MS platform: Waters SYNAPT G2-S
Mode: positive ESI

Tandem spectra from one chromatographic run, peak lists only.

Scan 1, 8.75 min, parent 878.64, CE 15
799.40		1000
829.73		779
86.10		652
820.82		634
876.24		624
647.48		613
846.92		608
832.30		601
860.94		575
875.07		532
774.71		530
846.90		517
84.08		509
857.56		492
864.32		491
865.91		491
786.35		485
872.56		485
790.41		461
136.08		458
750.55		435
832.66		434
783.14		423
857.16		401
871.48		401
793.62		392
829.31		385
857.91		385
723.93		384
872.35		383
799.99		380
187.16		372
70.07		371
873.39		367
876.60		358
878.97		358

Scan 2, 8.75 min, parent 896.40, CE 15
888.98		1000
896.30		764
858.81		721
129.10		665
848.16		654
872.56		553
883.77		538
875.46		512
888.16		498
871.42		494
844.92		469
892.16		457
874.80		455
826.05		450
755.99		440
891.97		435
724.10		398
819.71		381
840.01		376
860.65		375
855.44		370
70.07		369
86.10		368
872.52		365
894.20		365
722.41		353
871.59		338
886.23		333
846.84		327
872.75		319
746.03		312
876.38		311
893.19		311
816.89		310
896.49		308
136.08		298

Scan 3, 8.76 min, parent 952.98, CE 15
953.19		1000
913.61		757
952.67		563
953.25		556
944.79		537
939.97		443
952.91		396
895.14		374
910.43		371
886.15		341
160.47		339
933.65		336
838.76		329
953.37		315
896.81		296
953.11		290
913.50		285
927.17		281
888.10		279
950.97		277
843.74		268
774.48		256
953.32		254
871.03		250
788.45		246
952.59		242
948.93		242
950.40		238
829.75		235
835.83		226
86.10		225
949.01		225
887.57		224
950.89		224
136.08		223
810.64		221

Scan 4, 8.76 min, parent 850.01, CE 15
783.28		1000
815.85		692
737.06		685
845.56		648
846.41		626
753.26		623
766.57		597
786.03		593
778.16		585
831.66		575
673.25		562
847.30		501
847.52		499
849.77		441
86.10		440
837.41		435
761.32		428
120.08		423
845.24		418
837.72		413
807.31		404
645.91		391
798.62		378
72.08		369
84.08		368
687.95		355
826.76		354
802.02		348
842.59		341
832.32		334
843.12		334
706.50		333
839.64		331
839.23		330
827.21		328
791.93		326

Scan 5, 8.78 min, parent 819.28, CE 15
694.01		1000
801.07		955
793.34		884
782.89		843
774.07		825
120.08		759
86.10		666
782.85		648
724.38		594
129.11		566
766.77		498
804.75		493
694.94		484
84.08		470
765.50		468
763.81		441
804.23		432
70.07		429
819.10		418
791.00		393
132.08		391
745.84		386
816.29		382
800.08		377
817.70		366
785.30		361
796.47		361
805.94		359
726.41		352
668.76		341
800.40		339
689.26		334
740.00		334
675.91		332
710.26		330
809.54		327

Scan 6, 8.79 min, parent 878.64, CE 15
785.05		1000
766.94		756
874.46		656
866.88		654
825.18		634
767.29		585
767.87		569
689.05		566
783.57		545
876.71		543
870.76		537
869.83		522
854.20		470
873.30		458
873.00		455
850.46		446
865.51		442
816.33		441
804.71		417
873.50		391
810.04		387
853.05		386
808.93		381
831.45		374
873.60		366
701.27		361
120.08		356
691.86		351
760.51		347
771.09		342
136.08		331
739.66		327
797.13		322
680.24		315
842.30		314
849.93		311

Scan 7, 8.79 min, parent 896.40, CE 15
814.47		1000
809.73		934
838.49		842
845.20		781
799.75		756
891.99		734
894.25		721
893.92		696
863.02		685
136.08		683
822.81		662
786.18		651
120.08		638
891.64		624
887.46		622
810.34		595
896.13		581
86.10		578
881.76		573
753.32		566
869.29		563
875.74		552
891.36		543
777.42		541
883.41		528
800.33		516
896.12		510
879.42		503
766.46		498
868.31		492
844.12		480
84.08		465
842.52		462
867.96		458
891.82		458
880.46		451

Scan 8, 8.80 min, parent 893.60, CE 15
839.53		1000
56.48		983
58.54		861
887.03		797
820.27		746
50.05		674
893.79		667
788.27		655
56.01		650
727.00		650
891.28		645
837.43		645
846.50		638
894.00		634
886.34		621
63.51		616
51.76		614
98.76		614
163.39		605
50.50		586
85.79		573
75.31		568
869.78		567
54.10		563
66.62		550
856.52		542
120.90		530
886.76		524
128.62		519
882.86		518
881.44		516
827.60		493
882.76		490
104.67		483
77.71		483
60.84		447

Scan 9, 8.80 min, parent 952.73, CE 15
901.82		1000
934.65		916
952.50		738
952.81		695
946.19		671
953.00		640
938.35		629
752.61		610
933.28		599
929.09		591
952.44		576
949.92		529
920.51		521
840.52		501
908.56		472
902.81		433
120.08		428
941.74		428
952.39		420
924.70		400
952.54		375
951.04		375
898.53		368
941.13		363
952.78		363
854.64		362
922.05		357
808.46		354
869.59		353
881.61		345
876.13		337
926.30		327
897.86		324
816.75		323
799.49		322
950.49		317

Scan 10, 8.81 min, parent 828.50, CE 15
113.96		1000
225.66		806
704.22		493
86.10		466
828.26		462
811.96		458
120.08		437
738.50		413
136.08		406
726.44		401
723.07		378
768.94		376
70.07		339
129.11		315
816.63		315
719.96		305
825.45		290
784.06		276
84.08		270
728.79		257
789.07		245
811.27		245
791.39		234
809.34		233
754.19		220
820.93		220
721.61		200
737.33		199
627.93		192
736.04		192
820.54		191
598.70		186
819.10		186
84.04		185
91.06		185
110.07		184

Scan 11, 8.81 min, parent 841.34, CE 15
129.10		1000
84.08		908
822.16		824
817.90		772
86.10		756
834.60		755
838.23		684
812.16		675
631.42		654
835.69		623
818.08		605
837.78		599
839.63		572
839.66		544
815.32		524
780.64		509
799.28		498
818.52		498
841.45		496
823.95		493
718.55		483
825.00		479
717.44		459
110.07		455
808.28		448
742.40		436
722.14		434
747.96		430
770.32		428
725.71		421
699.08		417
830.81		414
72.08		403
830.16		403
680.36		401
772.67		382

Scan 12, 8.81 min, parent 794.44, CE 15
724.67		1000
789.81		887
129.10		792
120.08		724
717.45		724
753.92		619
714.43		609
86.10		588
781.46		529
772.64		522
602.31		520
698.01		510
84.05		504
693.06		498
784.37		494
136.08		484
718.44		467
786.87		467
84.08		466
666.18		460
794.47		437
601.34		437
717.94		431
731.90		430
778.22		420
187.15		393
575.38		393
791.43		387
752.22		379
745.92		372
753.55		372
784.08		368
772.05		364
637.38		362
110.07		354
755.21		349

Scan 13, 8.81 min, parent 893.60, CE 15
250.53		1000
890.73		978
893.98		912
129.10		783
860.13		775
893.81		742
688.21		698
889.99		648
883.19		603
890.49		602
850.42		602
893.92		602
86.10		588
884.73		584
870.61		528
879.31		517
892.06		509
782.88		507
891.50		497
717.44		489
880.37		486
226.12		479
891.18		479
120.08		463
782.79		458
824.51		441
130.79		431
862.21		430
884.43		424
882.82		412
825.00		404
844.88		393
70.07		393
889.27		385
886.21		383
880.94		381

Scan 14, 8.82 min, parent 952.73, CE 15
953.12		1000
871.75		712
952.44		635
950.80		563
893.13		476
899.38		427
952.88		388
894.05		379
903.42		356
874.22		341
655.49		317
933.18		314
898.99		311
948.09		308
950.55		304
944.57		300
848.76		299
950.98		297
840.56		289
949.47		287
890.53		286
943.20		274
952.64		272
870.96		265
136.08		264
943.33		262
933.80		260
129.10		250
879.27		247
949.52		247
850.44		244
940.78		242
738.64		232
866.84		232
952.42		224
925.50		223

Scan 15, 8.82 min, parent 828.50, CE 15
795.00		1000
764.39		947
796.62		935
746.14		879
824.51		874
749.92		860
793.63		855
206.40		790
816.18		758
822.39		686
769.51		659
804.93		622
828.51		619
803.06		613
765.76		595
811.02		593
84.08		574
169.16		567
811.83		559
744.75		545
729.36		535
823.35		529
803.84		511
686.00		509
788.41		499
803.94		494
471.67		489
86.10		488
777.44		468
129.10		457
795.18		455
820.46		455
136.08		448
776.40		446
686.55		441
766.39		436

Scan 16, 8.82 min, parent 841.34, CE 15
841.18		1000
826.19		937
129.10		936
84.08		825
820.99		698
822.20		672
837.52		663
804.32		653
833.39		648
84.05		588
86.10		545
120.08		528
815.75		525
836.13		524
717.94		497
839.15		494
110.07		469
136.08		455
72.08		455
752.40		454
797.24		451
750.37		451
716.95		446
827.14		437
642.68		431
758.29		418
830.76		413
838.86		410
159.09		406
839.20		404
796.49		403
793.88		402
839.51		390
841.38		389
832.44		388
841.42		386

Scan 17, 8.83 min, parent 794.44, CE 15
88.35		1000
129.10		670
792.76		516
792.88		453
791.66		430
86.10		371
792.86		361
742.88		319
792.65		288
120.08		287
670.05		269
787.87		259
744.93		250
750.57		247
699.07		232
773.98		232
726.16		222
737.62		219
717.94		218
735.94		218
781.82		217
687.05		215
774.26		213
84.08		209
717.43		200
785.57		191
84.05		190
771.42		190
102.06		178
127.09		176
633.80		173
786.75		173
774.99		165
778.41		165
755.92		164
627.38		161

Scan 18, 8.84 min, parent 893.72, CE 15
807.19		1000
847.59		981
894.11		896
74.46		731
815.49		721
136.08		701
874.40		669
753.07		650
60.59		647
760.14		636
67.90		609
853.41		604
863.29		586
63.40		572
169.67		564
60.47		548
888.47		548
52.75		540
51.29		511
52.42		508
768.09		494
884.72		484
804.53		458
891.60		450
801.30		444
63.90		441
855.30		431
893.77		430
791.99		425
833.62		412
881.33		411
887.60		409
837.82		409
129.11		406
59.64		404
890.82		399

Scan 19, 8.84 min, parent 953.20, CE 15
953.44		1000
814.45		810
953.38		802
928.47		774
950.38		725
953.25		694
894.45		689
925.51		687
922.06		662
944.82		579
950.57		578
924.95		542
951.05		538
931.27		518
768.00		492
849.30		482
953.60		482
889.60		481
129.10		477
711.79		464
935.76		456
942.12		451
86.10		430
953.33		409
99.01		402
890.73		400
942.30		399
899.24		398
949.02		393
945.76		388
953.52		377
914.16		366
755.43		363
937.37		363
950.36		360
769.59		358

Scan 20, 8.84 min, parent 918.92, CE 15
911.11		1000
917.15		818
911.20		786
907.91		723
723.77		689
778.45		662
869.08		652
751.85		604
837.30		595
879.26		563
909.92		558
887.25		550
901.22		507
919.31		507
891.42		498
892.99		472
701.07		455
851.73		455
909.22		451
821.79		443
810.68		437
756.11		435
765.86		426
856.87		426
833.81		424
884.45		419
877.81		413
918.91		413
741.91		387
906.76		386
820.10		384
864.91		381
885.26		375
74.80		364
888.70		364
863.41		362

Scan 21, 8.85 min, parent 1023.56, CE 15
963.67		1000
1011.91		850
1007.00		845
834.08		842
1021.68		732
999.95		713
1022.02		685
1023.84		679
987.09		633
937.13		630
1005.67		628
1021.16		628
845.22		625
794.88		620
1023.39		605
940.60		574
1010.23		563
912.11		551
898.24		542
1005.24		540
1002.34		535
1005.94		507
978.16		478
1010.54		475
988.12		473
1013.37		468
945.39		462
962.52		456
1020.38		455
915.89		452
911.95		445
999.84		440
1023.48		439
948.22		434
776.34		423
977.22		423

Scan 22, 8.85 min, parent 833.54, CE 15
775.33		1000
687.96		661
807.19		572
762.52		544
151.18		534
815.45		511
162.39		476
833.60		460
831.92		458
129.11		451
789.05		418
776.93		417
823.54		414
792.34		412
84.08		345
789.59		345
811.60		345
136.08		344
86.10		342
715.71		332
824.13		316
707.41		313
589.48		309
789.18		308
769.64		290
751.70		287
798.12		283
738.02		282
820.94		281
761.43		280
323.18		272
775.66		269
816.32		269
827.31		265
794.76		262
825.73		262

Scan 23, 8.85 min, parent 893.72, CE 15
893.79		1000
818.96		843
893.84		704
832.66		627
893.92		573
129.10		563
881.91		553
824.51		550
893.50		530
120.08		497
777.11		496
717.94		495
136.08		474
791.45		465
882.96		456
893.86		452
894.05		444
893.99		429
891.17		419
769.69		416
826.83		402
870.40		373
888.95		366
86.10		355
892.19		353
825.00		345
846.74		341
893.72		341
876.45		335
757.02		326
84.08		320
882.37		317
777.67		307
831.86		306
717.44		303
828.57		302

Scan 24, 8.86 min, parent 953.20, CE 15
953.39		1000
953.26		515
953.53		488
951.13		469
141.32		430
953.51		408
947.70		399
953.18		380
947.88		367
953.58		319
86.89		316
861.83		259
874.19		257
892.47		244
952.87		231
945.86		179
953.32		171
942.72		169
129.11		161
942.05		159
894.47		158
830.81		157
831.84		156
899.46		155
931.59		154
943.22		153
717.44		151
935.82		148
824.50		146
953.35		142
803.46		137
825.68		136
120.08		136
950.18		135
948.36		135
947.51		134

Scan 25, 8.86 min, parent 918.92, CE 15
85.04		1000
919.11		827
884.76		684
806.20		665
909.60		638
914.39		638
873.28		610
806.54		586
861.76		576
844.16		568
916.55		540
129.10		535
891.20		526
120.08		518
905.50		504
84.08		502
892.67		490
870.04		487
874.46		482
844.23		474
816.49		469
917.11		447
761.49		441
801.78		441
777.98		432
852.79		400
855.01		396
847.58		385
136.08		381
884.90		358
917.04		349
835.98		349
871.17		344
770.83		343
777.76		340
880.27		338

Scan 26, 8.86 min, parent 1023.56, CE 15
985.62		1000
1023.17		874
1023.82		763
1023.89		763
1018.65		698
1023.31		669
923.59		628
933.76		601
1023.66		599
990.41		555
914.40		550
799.61		526
963.49		524
957.11		521
1021.11		521
168.33		503
940.61		503
1021.83		492
953.89		479
993.27		472
714.67		466
1015.97		464
1020.33		464
1023.26		454
999.48		453
749.32		440
957.89		428
968.95		424
981.77		424
70.07		422
856.30		419
999.83		419
1009.81		419
1019.70		406
1023.33		401
1023.47		396

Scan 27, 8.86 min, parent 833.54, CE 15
760.72		1000
785.43		712
815.23		654
828.60		648
120.08		641
828.70		633
743.73		581
807.76		571
794.93		555
814.34		521
827.83		509
683.02		497
704.13		481
779.08		468
831.22		466
776.28		456
86.10		448
129.10		417
777.28		414
833.64		410
822.40		396
745.79		390
754.97		350
84.08		340
136.08		338
800.44		334
657.57		332
159.09		330
796.30		330
770.09		324
813.08		314
730.97		311
772.83		307
695.94		305
760.40		305
697.17		293

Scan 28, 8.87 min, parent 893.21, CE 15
726.72		1000
66.58		918
863.29		909
76.82		838
865.79		834
834.46		829
59.51		807
71.45		804
106.29		770
61.58		766
789.75		740
134.63		710
60.22		706
812.71		696
68.73		671
865.68		653
62.43		642
865.53		608
843.78		597
117.38		585
831.42		579
60.15		575
67.57		573
876.97		563
866.87		545
73.29		541
777.78		541
760.83		529
73.92		527
825.58		521
106.89		516
81.14		514
104.33		510
706.44		509
865.45		463
71.05		460

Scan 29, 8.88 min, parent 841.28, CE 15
837.15		1000
816.46		712
129.10		545
120.08		518
841.34		476
806.84		472
838.44		403
86.10		399
820.33		363
778.52		353
136.08		350
771.54		350
835.48		343
822.85		308
743.63		304
841.45		302
805.94		277
795.69		275
841.64		261
712.18		258
831.73		258
716.00		257
789.45		240
830.96		231
830.82		230
717.97		226
717.94		226
725.42		223
275.52		220
681.91		215
785.17		214
833.95		214
827.86		209
839.61		208
785.63		203
181.08		200

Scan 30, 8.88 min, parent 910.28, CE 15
906.49		1000
882.07		890
102.97		772
847.18		645
906.17		583
86.10		540
857.99		521
870.79		484
720.61		462
908.17		426
800.69		425
882.31		425
809.99		397
895.33		384
853.09		369
777.22		367
731.55		359
893.89		354
654.54		350
868.04		344
831.34		337
842.38		336
889.49		329
905.88		326
835.86		324
824.55		321
819.48		316
896.35		309
661.62		305
738.51		305
853.93		296
867.10		295
909.95		291
893.70		290
828.10		279
839.87		277
